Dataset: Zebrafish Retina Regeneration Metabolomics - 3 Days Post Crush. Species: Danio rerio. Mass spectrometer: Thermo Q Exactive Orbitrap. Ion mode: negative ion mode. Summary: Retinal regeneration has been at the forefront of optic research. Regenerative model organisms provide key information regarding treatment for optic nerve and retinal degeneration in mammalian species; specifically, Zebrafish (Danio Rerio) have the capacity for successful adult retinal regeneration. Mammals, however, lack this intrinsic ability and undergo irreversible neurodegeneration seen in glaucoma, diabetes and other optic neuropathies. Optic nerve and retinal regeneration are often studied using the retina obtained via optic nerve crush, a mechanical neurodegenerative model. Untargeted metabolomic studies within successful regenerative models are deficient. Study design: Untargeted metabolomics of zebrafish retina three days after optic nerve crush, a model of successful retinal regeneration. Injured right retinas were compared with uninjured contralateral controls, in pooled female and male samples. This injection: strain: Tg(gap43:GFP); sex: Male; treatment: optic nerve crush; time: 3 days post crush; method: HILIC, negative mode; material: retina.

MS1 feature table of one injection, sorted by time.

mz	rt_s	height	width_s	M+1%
128.007	331	1.9e5	6	-
253.014	331	1.8e5	4	-
160.937	331	1.8e5	5	-
283.008	331	1.7e5	4	-
102.019	331	1.6e5	5	-
205.035	331	1.6e5	5	-
111.946	331	1.5e5	6	-
281.997	331	1.3e5	5	-
312.893	331	1.2e5	4	-
125.899	331	1.1e5	5	-
171.946	331	1.1e5	4	-
129.018	332	1.6e6	7	-
119.975	332	1.3e6	5	-
279.033	332	7.6e5	4	-
322.115	332	6.5e5	4	-
316.035	332	6.4e5	6	-
447.130	332	6.3e5	4	-
194.032	332	4.9e5	7	-
161.045	332	3.6e5	8	-
143.034	332	3.4e5	6	-
173.081	332	3.3e5	6	-
122.975	332	3.0e5	4	-
185.012	332	2.8e5	6	-
152.002	332	1.9e5	4	-
159.066	332	1.8e5	4	-
84.008	332	1.7e5	7	-
215.033	332	1.1e5	5	-
167.065	334	2.1e6	7	-
308.099	334	1.5e6	4	-
117.018	334	7.3e5	5	-
113.023	334	7.2e5	6	-
116.034	334	6.5e5	6	12
313.116	334	5.7e5	4	-
87.044	334	4.7e5	3	-
203.020	334	4.3e5	7	-
147.029	334	2.6e5	6	-
74.024	334	1.6e5	5	-
646.050	334	1.3e5	5	-
396.020	334	1.0e5	5	-
123.047	335	2.2e6	7	-
118.040	335	1.8e6	6	-
105.037	335	1.3e6	7	-
149.054	335	9.8e5	9	-
184.072	335	9.4e5	9	-
239.077	335	7.2e5	6	-
74.023	335	5.5e5	6	-
136.051	335	4.5e5	6	-
208.006	335	3.5e5	5	-
244.094	335	2.3e5	8	-
90.018	335	2.1e5	5	-
187.080	335	1.8e5	5	-
91.030	335	1.1e5	6	-
370.017	336	1.0e6	4	-
141.011	336	8.8e5	6	-
452.021	336	6.3e5	5	-
238.994	336	5.3e5	3	-
141.011	337	2.2e6	7	14
253.031	337	1.4e6	12	-
198.075	337	1.4e6	12	-
320.998	337	9.8e5	4	-
417.038	337	9.2e5	10	-
112.985	337	9.0e5	9	-
244.114	337	7.6e5	4	-
403.001	337	7.4e5	4	-
101.060	337	5.9e5	9	-
649.011	337	4.2e5	4	-
280.078	337	3.6e5	9	-
567.007	337	3.4e5	7	-
581.044	337	3.3e5	9	-
118.969	337	2.4e5	9	-
444.085	337	2.1e5	7	-
230.047	337	2.0e5	10	-
218.110	338	5.8e5	12	-
97.026	338	4.5e5	6	-
276.992	338	3.5e5	6	-
87.717	338	2.0e5	8	-
87.716	338	1.6e5	8	-
619.021	339	2.0e6	6	26
961.050	339	2.0e6	5	30
127.996	339	1.9e6	7	-
82.002	339	1.5e6	7	-
701.025	339	1.2e6	5	-
70.338	339	8.5e5	5	-
155.032	339	7.2e5	8	-
838.045	339	5.7e5	4	-
920.048	339	5.6e5	5	-
783.028	339	5.0e5	6	-
79.450	339	4.8e5	5	-
76.256	339	4.4e5	6	-
99.005	339	4.2e5	12	-
865.032	339	3.4e5	5	-
183.063	339	3.2e5	7	-
87.714	339	3.1e5	4	-
96.757	339	3.1e5	6	-
789.440	339	2.8e5	9	-
113.992	339	2.5e5	8	-
87.713	339	2.4e5	6	-
87.715	339	2.3e5	8	-
194.988	339	2.3e5	7	-
382.117	339	2.0e5	8	-
789.400	339	1.9e5	6	-
70.338	339	1.9e5	7	-
280.979	339	1.7e5	8	-
87.711	339	1.5e5	6	-
125.992	339	1.4e5	8	-
745.051	339	1.4e5	9	-
319.039	339	1.3e5	6	-
97.673	339	1.3e5	5	-
116.971	340	8.8e5	7	-
499.041	340	4.5e5	13	-
358.996	340	2.5e5	7	-
399.981	340	2.3e5	8	-
789.425	340	2.2e5	13	-
79.449	340	2.1e5	6	-
481.984	340	2.1e5	10	-
87.717	340	1.9e5	7	-
300.114	340	1.7e5	8	-
87.712	340	1.7e5	6	-
209.999	340	1.7e5	8	-
87.719	340	1.6e5	13	-
381.010	340	1.3e5	13	-
196.059	341	1.1e6	8	-
305.011	341	4.8e5	6	-
360.066	341	2.3e5	7	-
731.015	341	1.7e5	10	-
91.879	341	1.7e5	9	-
463.014	341	1.7e5	9	-
141.022	342	9.3e5	8	-
278.063	342	2.6e5	6	-
335.034	343	1.2e6	12	-
179.038	343	7.3e5	5	-
180.087	343	7.0e5	3	-
663.048	343	1.9e5	9	-
308.087	344	1.3e6	4	-
119.016	344	8.3e5	6	-
143.991	344	5.8e5	12	-
313.105	344	5.8e5	8	-
317.977	344	2.7e5	28	-
338.098	344	2.6e5	4	-
157.011	345	7.9e5	13	-
102.055	345	3.2e5	6	-
227.059	345	2.4e5	6	-
207.051	345	1.8e5	4	-
117.074	345	1.2e5	7	-
226.070	346	2.8e5	6	-
263.098	346	2.5e5	5	-
147.946	346	2.3e5	22	-
121.040	346	2.1e5	66	-
148.043	346	1.4e5	10	-
173.056	347	1.0e6	4	-
236.021	347	1.0e6	6	6
275.109	347	8.8e5	6	-
221.053	347	4.8e5	18	-
271.005	347	2.1e5	7	-
223.050	347	1.5e5	18	-
269.088	347	1.4e5	9	-
190.035	347	1.2e5	21	-
237.062	347	1.2e5	4	-
129.018	348	2.0e6	6	-
125.899	348	1.4e5	20	-
194.906	349	1.9e6	4	-
123.901	349	4.0e5	20	-
142.975	349	1.1e5	16	-
201.997	350	1.9e6	4	-
99.008	350	1.3e6	4	-
221.004	350	1.1e6	4	-
199.022	350	1.0e6	4	-
119.023	350	9.6e5	4	-
229.033	350	6.5e5	4	-
303.008	350	3.2e5	4	-
139.000	350	2.8e5	4	-
236.978	350	2.4e5	4	-
135.103	350	1.3e5	58	-
121.029	351	1.6e6	21	-
208.073	351	1.0e6	6	13
365.136	351	2.8e5	7	19
181.966	351	1.0e5	16	-
125.898	351	1.0e5	20	-
154.017	352	3.9e5	5	-
208.985	352	3.4e5	19	-
217.119	352	2.5e5	7	-
195.044	352	2.1e5	4	-
174.002	353	2.3e6	6	-
145.050	353	9.5e5	7	5
102.055	353	9.5e5	9	-
146.982	353	4.0e5	10	-
129.016	353	3.1e5	9	-
101.980	353	1.6e5	13	-
181.048	353	1.3e5	10	-
148.979	353	1.2e5	16	-
146.965	354	1.0e6	13	-
329.110	354	2.9e5	8	-
187.022	354	1.2e5	17	-
272.045	354	1.1e5	7	-
142.998	356	6.3e5	18	6
263.041	356	4.5e5	14	-
101.023	356	3.9e5	4	-
239.078	356	3.5e5	8	-
149.045	356	2.4e5	6	-
275.055	356	2.4e5	13	-
